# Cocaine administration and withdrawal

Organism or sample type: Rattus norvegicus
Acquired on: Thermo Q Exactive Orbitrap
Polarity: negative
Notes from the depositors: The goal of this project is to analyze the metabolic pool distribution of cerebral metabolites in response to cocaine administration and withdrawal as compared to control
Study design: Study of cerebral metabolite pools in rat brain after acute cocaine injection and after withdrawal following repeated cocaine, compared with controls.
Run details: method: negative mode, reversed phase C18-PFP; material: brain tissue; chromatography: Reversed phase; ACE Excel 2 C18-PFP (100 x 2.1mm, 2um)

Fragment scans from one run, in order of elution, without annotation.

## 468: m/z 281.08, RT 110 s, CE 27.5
134.98; 100
135.95; 6
190.99; 6
248.98; 8
263.05; 6

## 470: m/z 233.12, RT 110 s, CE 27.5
152.96; 100
154.03; 9

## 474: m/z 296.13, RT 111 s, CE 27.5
133.02; 9
149.93; 100
151.00; 5
164.06; 16
206.01; 13
264.10; 5

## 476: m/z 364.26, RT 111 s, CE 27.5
277.02; 100
278.10; 9

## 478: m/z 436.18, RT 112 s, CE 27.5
274.10; 16
302.24; 4
316.21; 5
346.13; 100
347.19; 11
376.16; 15
400.23; 5
418.13; 13

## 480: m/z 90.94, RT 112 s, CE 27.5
58.89; 7
70.87; 6
88.82; 4
90.89; 100

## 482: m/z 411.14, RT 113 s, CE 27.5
127.95; 100
134.04; 73
281.96; 16
392.40; 5

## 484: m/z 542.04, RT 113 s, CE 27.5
427.33; 9
454.03; 100
498.03; 8
524.10; 5

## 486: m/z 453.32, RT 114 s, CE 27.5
221.04; 6
231.07; 100
232.05; 6
337.17; 7
435.13; 6

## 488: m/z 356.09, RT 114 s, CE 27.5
193.95; 100
284.10; 11
311.99; 23

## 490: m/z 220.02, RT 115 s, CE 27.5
127.96; 35
147.99; 6
171.99; 100
175.18; 8
175.99; 19

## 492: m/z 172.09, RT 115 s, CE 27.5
154.08; 100
172.10; 22

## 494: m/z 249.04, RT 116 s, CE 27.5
134.95; 100

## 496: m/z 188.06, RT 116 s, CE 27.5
100.02; 8
115.97; 27
126.10; 5
144.04; 100
170.03; 4
188.09; 12

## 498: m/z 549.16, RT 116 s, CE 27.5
190.03; 29
192.12; 14
196.05; 21
238.01; 4
309.29; 5
310.11; 24
343.18; 9
351.99; 57
353.13; 12
354.18; 46
358.10; 69
375.35; 10
383.37; 8
387.06; 100

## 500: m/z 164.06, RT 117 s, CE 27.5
147.00; 100
163.96; 53

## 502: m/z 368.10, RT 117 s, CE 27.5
146.93; 10
164.06; 100
165.10; 12
206.02; 8
287.07; 57
288.10; 6
323.48; 5
324.27; 12
350.07; 5
351.16; 7

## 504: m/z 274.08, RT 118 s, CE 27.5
192.03; 9
194.01; 100
195.04; 8

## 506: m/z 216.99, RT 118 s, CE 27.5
79.87; 6
80.94; 16
136.95; 100
137.99; 7
216.89; 9

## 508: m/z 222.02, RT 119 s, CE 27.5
178.07; 100

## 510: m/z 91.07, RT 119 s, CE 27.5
59.04; 8
70.87; 10
88.93; 5
90.94; 100

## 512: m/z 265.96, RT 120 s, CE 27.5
133.88; 100
222.11; 4

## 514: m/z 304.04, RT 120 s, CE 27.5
222.05; 21
224.11; 100
225.07; 11

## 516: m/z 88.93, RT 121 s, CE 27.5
70.91; 1
88.91; 100

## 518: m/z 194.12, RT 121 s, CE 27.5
121.02; 10
148.94; 100
150.01; 8
165.94; 8
179.01; 28
194.13; 81

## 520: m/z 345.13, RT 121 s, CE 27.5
263.06; 20
265.06; 100
266.16; 15

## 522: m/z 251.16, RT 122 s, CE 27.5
221.04; 100
222.13; 13

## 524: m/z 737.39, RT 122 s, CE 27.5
349.04; 14
377.09; 13
416.04; 15
480.13; 16
557.92; 63
616.83; 14
638.99; 56
639.97; 18
648.00; 18
692.13; 20
693.14; 18
694.38; 14
697.10; 16
707.13; 34
708.59; 13
718.10; 18
719.32; 28
720.37; 100

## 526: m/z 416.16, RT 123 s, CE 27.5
206.09; 6
223.01; 13
292.14; 100
336.04; 58
354.12; 7
372.03; 12
381.12; 6
398.09; 19
399.05; 36

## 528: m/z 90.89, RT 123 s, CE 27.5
58.99; 7
70.96; 10
88.89; 6
90.99; 100

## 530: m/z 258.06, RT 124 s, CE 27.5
80.98; 7
178.09; 100
179.02; 11

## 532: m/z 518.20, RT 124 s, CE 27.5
193.97; 100

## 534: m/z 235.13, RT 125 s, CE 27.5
73.85; 10
159.98; 100
161.00; 8
190.98; 62
192.15; 5

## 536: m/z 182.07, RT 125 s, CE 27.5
137.95; 100
139.05; 7

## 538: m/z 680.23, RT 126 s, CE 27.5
194.00; 17
195.21; 4
221.14; 16
323.26; 6
338.17; 15
383.22; 16
407.17; 55
408.18; 8
409.02; 10
485.16; 100
486.14; 9
567.76; 5
634.51; 4
635.83; 5
648.84; 4
661.38; 5
662.32; 11
671.76; 7

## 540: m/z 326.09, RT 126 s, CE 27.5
164.02; 17
235.94; 100
266.09; 5
278.09; 50
308.09; 5

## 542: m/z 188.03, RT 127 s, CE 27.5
144.05; 100

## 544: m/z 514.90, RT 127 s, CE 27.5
164.13; 5
187.97; 100
236.01; 11
278.16; 5
326.00; 71

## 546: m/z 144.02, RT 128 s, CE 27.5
143.93; 100

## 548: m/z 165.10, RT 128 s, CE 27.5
146.89; 100
165.02; 18

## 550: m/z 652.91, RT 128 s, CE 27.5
236.07; 18
278.15; 9
325.98; 100

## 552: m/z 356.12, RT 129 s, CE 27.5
194.02; 100

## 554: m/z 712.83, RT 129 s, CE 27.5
356.18; 100

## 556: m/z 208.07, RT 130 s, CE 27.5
120.07; 19
121.02; 8
145.00; 4
146.03; 7
164.09; 100
190.05; 6

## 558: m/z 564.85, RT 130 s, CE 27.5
193.92; 6
354.30; 9
355.04; 7
356.16; 100
357.27; 5

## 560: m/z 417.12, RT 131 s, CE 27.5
207.22; 8
208.04; 100

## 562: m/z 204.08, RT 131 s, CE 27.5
116.00; 34
142.06; 17
157.98; 69
159.04; 90
160.09; 13
186.01; 100
204.07; 7

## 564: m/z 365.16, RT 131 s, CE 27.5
203.13; 18
274.99; 100
305.11; 8
317.05; 31
347.11; 4

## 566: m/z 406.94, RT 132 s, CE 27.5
203.20; 100

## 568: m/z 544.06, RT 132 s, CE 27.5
203.03; 100

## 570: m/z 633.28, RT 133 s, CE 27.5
429.19; 100
430.20; 29

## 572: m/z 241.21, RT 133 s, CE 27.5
197.08; 100
198.13; 9

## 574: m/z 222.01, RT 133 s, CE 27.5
178.03; 100

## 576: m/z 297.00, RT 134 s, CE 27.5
143.90; 63
144.88; 9
146.03; 4
215.04; 9
217.07; 100
218.16; 12
233.10; 26
234.08; 5
280.99; 4

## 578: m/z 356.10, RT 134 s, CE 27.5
194.16; 100

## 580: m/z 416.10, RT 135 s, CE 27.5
373.35; 6
399.08; 100

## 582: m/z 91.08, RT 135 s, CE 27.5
59.02; 7
70.87; 8
88.97; 6
90.97; 100

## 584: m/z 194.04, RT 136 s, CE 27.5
121.99; 8
122.98; 100
123.97; 5
135.03; 17
193.97; 72

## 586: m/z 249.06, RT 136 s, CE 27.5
113.00; 5
130.94; 100
173.94; 8

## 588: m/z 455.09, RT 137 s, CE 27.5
181.07; 7
199.01; 29
212.91; 100
213.94; 8
248.97; 4
357.09; 20
358.11; 9
411.22; 5
412.18; 6
436.19; 11
437.16; 18

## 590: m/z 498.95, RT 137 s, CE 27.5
249.07; 100

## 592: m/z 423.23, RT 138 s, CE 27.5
217.04; 100
218.11; 10
260.98; 6
379.10; 35
380.21; 6

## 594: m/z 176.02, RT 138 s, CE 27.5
112.86; 1
130.98; 1
132.05; 1
145.98; 1
148.04; 6
149.00; 1
156.98; 2
158.81; 1
167.09; 2
176.02; 100

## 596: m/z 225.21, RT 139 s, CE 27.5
80.97; 14
83.03; 100
83.96; 5
124.99; 5
130.11; 8
143.04; 20
181.05; 7
207.11; 53
208.11; 7

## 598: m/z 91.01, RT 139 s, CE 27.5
59.02; 6
70.98; 9
88.96; 5
91.00; 100

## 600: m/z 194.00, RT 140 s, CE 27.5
122.12; 6
122.97; 100
134.87; 20
193.97; 87

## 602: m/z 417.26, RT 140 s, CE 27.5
285.39; 5
286.03; 8
329.26; 7
330.05; 4
341.32; 5
356.26; 5
372.27; 68
373.13; 100
374.06; 25
398.32; 7
399.14; 16
400.06; 10

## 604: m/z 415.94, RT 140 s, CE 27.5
286.15; 18
329.44; 6
371.20; 12
372.20; 87
373.21; 100
397.15; 12
398.05; 6
399.21; 15

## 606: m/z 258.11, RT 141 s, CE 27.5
74.01; 15
121.10; 6
125.90; 8
145.23; 5
170.01; 12
177.94; 11
198.97; 100
212.21; 6
238.94; 4
240.12; 57
241.20; 7

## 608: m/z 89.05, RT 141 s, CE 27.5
71.07; 1
88.94; 100

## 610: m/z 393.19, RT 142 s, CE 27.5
231.09; 16
273.20; 7
303.23; 100
333.25; 25
350.09; 5
374.12; 4
375.10; 16

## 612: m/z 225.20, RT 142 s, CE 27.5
81.05; 14
82.95; 100
125.03; 8
143.00; 20
207.12; 58
209.06; 6

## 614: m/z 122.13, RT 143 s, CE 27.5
78.02; 11
121.94; 100

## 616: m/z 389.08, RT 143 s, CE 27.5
233.13; 30
234.02; 5
245.07; 6
263.12; 22
264.15; 4
265.19; 8
277.08; 18
289.06; 13
307.03; 86
308.28; 21
309.13; 100
310.16; 16
